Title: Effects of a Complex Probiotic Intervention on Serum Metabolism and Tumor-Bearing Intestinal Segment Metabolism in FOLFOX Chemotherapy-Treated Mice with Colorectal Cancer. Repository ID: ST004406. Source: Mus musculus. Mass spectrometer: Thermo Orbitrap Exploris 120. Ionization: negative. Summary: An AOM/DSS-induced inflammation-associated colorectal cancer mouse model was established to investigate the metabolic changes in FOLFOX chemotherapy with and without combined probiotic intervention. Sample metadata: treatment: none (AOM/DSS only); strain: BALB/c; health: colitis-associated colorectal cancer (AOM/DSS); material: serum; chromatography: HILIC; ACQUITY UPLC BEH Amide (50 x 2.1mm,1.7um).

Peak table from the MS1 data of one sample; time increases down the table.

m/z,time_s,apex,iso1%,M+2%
146.965,252,5.4e5,-,-
340.930,252,8.7e4,-,-
298.922,252,3.9e4,-,-
263.952,252,3.4e4,-,-
111.008,253,5.0e5,5,-
187.024,254,5.1e4,-,-
283.256,254,3.5e4,-,-
212.980,255,3.3e5,-,-
303.082,255,3.1e5,-,-
171.006,255,1.9e5,-,-
285.072,255,1.9e5,-,-
173.965,255,1.4e5,-,-
686.785,255,3.1e4,-,-
146.965,255,7.8e5,-,-
101.980,255,6.9e4,-,-
138.980,256,2.3e4,-,-
189.040,257,3.4e4,-,-
300.048,257,2.3e4,-,-
143.991,258,8.1e4,-,-
230.039,258,2.7e4,-,-
595.769,259,5.5e4,67,-
175.024,259,9.5e5,7,2
157.014,259,1.1e5,-,-
181.009,259,2.7e4,-,-
426.960,259,2.1e4,-,-
192.972,259,2.1e4,-,-
246.980,261,3.4e4,-,-
328.983,261,2.3e4,-,-
387.025,263,2.3e4,-,-
616.192,263,6.9e4,54,-
274.975,263,3.7e4,-,-
344.957,263,2.8e4,-,-
794.823,264,1.1e5,90,-
345.015,264,2.7e4,-,-
673.280,267,4.3e4,-,-
146.965,267,1.4e6,-,-
158.993,267,1.7e5,-,-
710.814,267,1.5e5,69,-
660.291,267,1.1e5,53,-
217.991,268,2.4e4,-,-
174.988,270,1.9e5,-,-
494.682,271,2.3e4,-,-
781.317,271,2.8e5,89,-
520.542,271,2.0e4,-,-
141.016,273,8.8e5,-,-
696.283,273,4.0e4,62,-
154.975,273,2.5e4,-,-
818.851,274,1.2e6,87,-
829.842,274,1.1e5,89,-
90.984,274,4.2e4,-,-
91.040,274,3.7e4,-,-
848.818,274,3.1e4,79,-
512.216,274,2.1e4,-,-
463.011,274,2.0e4,-,-
768.327,275,3.7e5,73,-
545.565,275,7.4e4,110,-
837.828,275,5.8e4,-,-
673.704,275,5.1e4,73,-
840.833,275,3.8e4,98,-
305.022,275,3.0e4,-,-
779.819,275,2.7e4,-,-
203.103,275,2.7e4,-,-
140.011,275,2.2e4,-,-
796.322,275,7.9e4,70,-
787.317,275,3.5e4,82,-
871.020,275,2.8e4,-,-
105.989,275,2.6e4,-,-
133.014,276,1.5e6,-,-
101.024,276,5.4e5,6,-
896.901,276,6.4e4,91,-
899.878,276,4.9e4,-,-
161.009,276,4.4e4,-,-
178.983,276,3.7e4,-,-
870.818,276,3.6e4,-,-
259.022,276,2.8e4,-,-
1088.276,276,2.5e4,-,-
170.990,276,2.2e4,-,-
171.066,276,2.1e4,-,-
141.016,277,9.6e5,-,-
804.319,277,2.4e5,84,-
130.087,277,1.1e5,-,-
116.071,277,1.0e5,-,-
96.960,277,9.4e4,-,-
99.008,277,3.1e4,-,-
390.962,277,2.8e4,-,-
88.988,278,1.1e6,-,-
147.029,278,8.4e4,-,-
242.079,278,4.0e4,-,-
360.951,278,3.3e4,-,-
253.018,278,2.6e4,-,-
117.019,279,1.4e5,-,-
967.687,279,6.8e4,-,-
1088.775,279,6.7e4,-,-
1088.400,279,4.1e4,203,-
302.146,279,2.8e4,-,-
239.016,279,2.7e4,-,-
177.040,279,2.1e4,-,-
870.618,279,4.2e4,-,-
304.999,279,3.8e4,-,-
274.989,279,2.8e4,-,-
1091.030,279,2.5e4,-,-
195.050,280,8.8e4,-,-
870.718,280,3.7e4,-,-
236.064,280,2.6e4,-,-
968.134,280,2.3e4,-,-
967.799,281,6.9e4,-,-
288.970,281,2.0e4,-,-
274.140,282,6.9e4,-,-
824.250,282,6.8e4,86,-
1088.525,282,4.7e4,126,-
205.035,282,4.5e4,-,-
1088.650,282,6.6e4,-,-
299.005,282,3.7e4,-,-
381.008,282,2.7e4,-,-
871.220,282,1.9e4,-,-
154.062,283,2.8e5,-,-
425.080,283,4.1e4,-,-
1089.149,283,3.6e4,-,-
84.951,283,3.1e4,-,-
239.039,284,9.4e4,-,-
611.143,284,5.4e4,30,-
162.030,284,3.1e4,-,-
223.019,284,3.0e4,-,-
967.576,285,8.0e4,-,-
967.465,285,5.8e4,-,-
254.014,285,2.8e4,-,-
1089.277,285,2.4e4,-,-
305.068,285,2.0e4,-,-
371.973,285,2.0e4,-,-
372.969,286,6.2e4,-,-
967.355,286,3.7e4,-,-
360.932,286,2.0e4,-,-
298.931,286,2.0e4,-,-
191.055,286,2.0e4,-,-
968.245,286,2.8e4,-,-
111.008,288,1.5e5,7,-
87.008,288,4.9e4,-,-
118.998,288,3.1e4,-,-
870.919,288,2.6e4,-,-
155.065,288,2.3e4,-,-
282.957,289,2.5e4,-,-
96.969,289,1.5e5,-,-
213.085,289,7.7e4,-,-
216.059,289,6.2e4,-,-
191.030,289,4.4e4,-,-
191.010,289,3.8e4,-,-
969.582,289,2.3e4,-,-
294.992,290,1.6e5,10,-
293.996,290,4.7e4,-,-
131.082,291,2.8e5,7,-
116.928,291,1.0e5,-,-
174.946,291,5.0e4,-,-
305.047,291,4.3e4,-,-
101.024,292,3.2e5,-,-
968.022,292,4.0e4,-,-
270.002,292,3.4e4,-,-
234.913,292,3.2e4,-,-
181.014,292,2.9e4,-,-
78.959,292,2.5e4,-,-
173.104,293,2.4e5,7,-
255.106,293,5.9e4,-,-
178.972,293,3.2e4,-,-
258.081,293,2.7e4,-,-
229.979,293,2.5e4,-,-
278.999,294,6.3e4,-,-
307.150,294,6.0e4,19,-
967.911,294,5.6e4,-,-
189.124,294,2.4e4,-,-
328.026,294,2.3e4,-,-
293.062,294,2.1e4,-,-
496.159,295,2.3e4,-,-
320.046,295,6.2e4,-,-
242.051,295,4.2e4,-,-
265.056,295,3.9e4,-,-
299.169,295,3.2e4,-,-
341.191,295,2.2e4,-,-
146.965,296,1.3e6,-,-
230.075,296,1.1e5,-,-
145.098,297,6.7e5,6,-
243.074,297,1.9e4,-,-
313.185,298,4.9e4,-,-
369.096,298,2.1e4,-,-
426.124,298,2.0e4,-,-
249.986,298,3.4e4,-,-
469.160,298,2.4e4,-,-
398.122,299,1.0e5,17,-
330.031,300,7.1e4,-,-
356.170,300,6.1e4,-,-
307.956,300,5.4e4,-,-
385.933,300,3.0e4,-,-
319.062,301,1.2e5,15,-
348.041,301,6.1e4,-,-
309.102,301,2.3e4,-,-
278.000,301,5.6e5,-,-
355.977,301,2.2e5,21,14
315.926,301,1.7e5,-,-
296.919,301,2.6e4,-,-
313.930,302,1.8e6,-,-
295.919,302,1.4e5,-,-
279.996,302,3.8e4,-,-
451.873,302,2.3e4,-,-
326.966,302,2.3e4,-,-
101.024,303,2.2e5,-,-
103.040,303,1.9e5,6,-
373.896,303,1.1e5,-,-
237.957,303,4.5e4,-,-
374.895,303,2.5e4,-,-
247.989,304,4.1e5,-,-
433.954,304,4.1e4,24,-
116.928,305,1.1e5,-,-
248.988,305,4.5e4,-,-
88.988,306,3.1e5,-,-
237.950,306,1.5e5,-,-
325.966,306,1.3e5,-,-
227.004,306,9.3e4,-,-
403.943,306,4.7e4,27,20
145.098,307,3.4e5,-,-
316.925,307,2.5e4,-,-
141.016,308,6.7e5,-,-
101.024,308,2.3e5,-,-
166.983,308,1.3e5,-,-
227.100,308,1.2e5,-,-
391.907,309,5.2e5,21,14
314.929,309,3.0e5,-,-
236.952,309,2.7e5,-,-
154.947,309,8.7e4,-,-
238.869,309,6.0e4,-,-
309.855,309,3.2e4,-,-
293.890,309,3.0e4,-,-
352.856,309,2.7e4,-,-
220.082,309,2.3e4,-,-
467.140,309,2.2e4,-,-
288.908,309,2.1e4,-,-
88.988,310,3.4e5,-,-
292.890,310,1.5e5,-,-
116.928,310,1.5e5,-,-
469.884,310,8.1e4,29,21
372.970,310,6.2e4,20,-
237.870,310,5.8e4,-,-
234.871,310,5.5e4,-,-
210.931,310,5.0e4,-,-
284.919,310,3.9e4,31,-
242.872,310,3.3e4,-,-
290.953,310,2.0e4,-,-
315.847,310,1.9e4,-,-
232.924,311,4.0e5,-,-
232.978,311,1.3e5,-,-
233.923,311,6.7e4,-,-
234.921,311,4.4e4,-,-
244.960,311,4.4e4,-,-
256.960,311,4.1e4,-,-
292.945,311,3.3e4,-,-
318.847,311,2.3e4,-,-
172.957,311,8.9e5,-,-
350.859,311,1.6e5,24,-
208.934,311,1.1e5,-,-
173.957,311,9.0e4,14,-
370.868,311,4.7e4,29,-
312.856,311,3.5e4,-,-
294.887,311,1.9e4,-,-
133.014,312,4.4e5,-,-
116.928,312,1.5e5,-,-
310.901,312,9.9e4,20,-
240.870,312,8.5e4,-,-
82.954,312,7.0e4,-,-
174.954,312,6.4e4,-,-
444.903,312,5.2e4,-,-
286.910,312,4.2e4,-,-
310.854,312,3.7e4,-,-
334.896,312,3.6e4,-,-
239.870,312,3.5e4,-,-
236.869,312,3.4e4,-,-
176.894,312,3.3e4,-,-
428.837,312,3.2e4,-,-
306.856,312,2.4e4,-,-
196.994,313,1.1e5,-,-
304.927,313,3.0e4,-,-
396.864,313,2.2e4,-,-
371.973,313,2.1e4,-,-
256.919,314,3.5e4,-,-
390.832,314,3.4e4,-,-
388.831,314,2.6e4,-,-
348.934,314,2.0e4,-,-
146.965,315,7.2e5,-,-
254.960,318,4.0e4,-,-
417.904,318,2.1e4,-,-
337.897,320,3.6e4,-,-
336.898,322,1.5e5,-,-
522.885,322,2.3e4,-,-
181.009,322,2.0e4,-,-
278.928,326,2.2e4,-,-
419.901,328,2.0e4,-,-
252.883,330,2.6e4,-,-
254.881,330,2.6e4,-,-
418.901,330,7.0e4,-,-
516.877,330,2.1e4,-,-
116.928,335,9.3e4,-,-
538.860,335,2.9e4,-,-
434.874,335,3.4e4,-,-
272.882,337,9.1e5,-,-
195.905,337,3.0e5,-,-
273.882,337,1.9e5,-,-
270.888,337,5.0e4,-,-
283.256,337,2.7e4,-,-
192.911,338,9.9e4,-,-
274.879,338,8.0e4,-,-
196.909,340,2.3e4,-,-
141.016,341,3.7e5,-,-
196.903,342,9.1e4,-,-
94.980,343,3.1e5,-,-
146.965,345,1.2e6,-,-
146.965,348,1.4e6,-,-
141.016,348,3.6e5,-,-
146.965,354,1.7e6,-,-
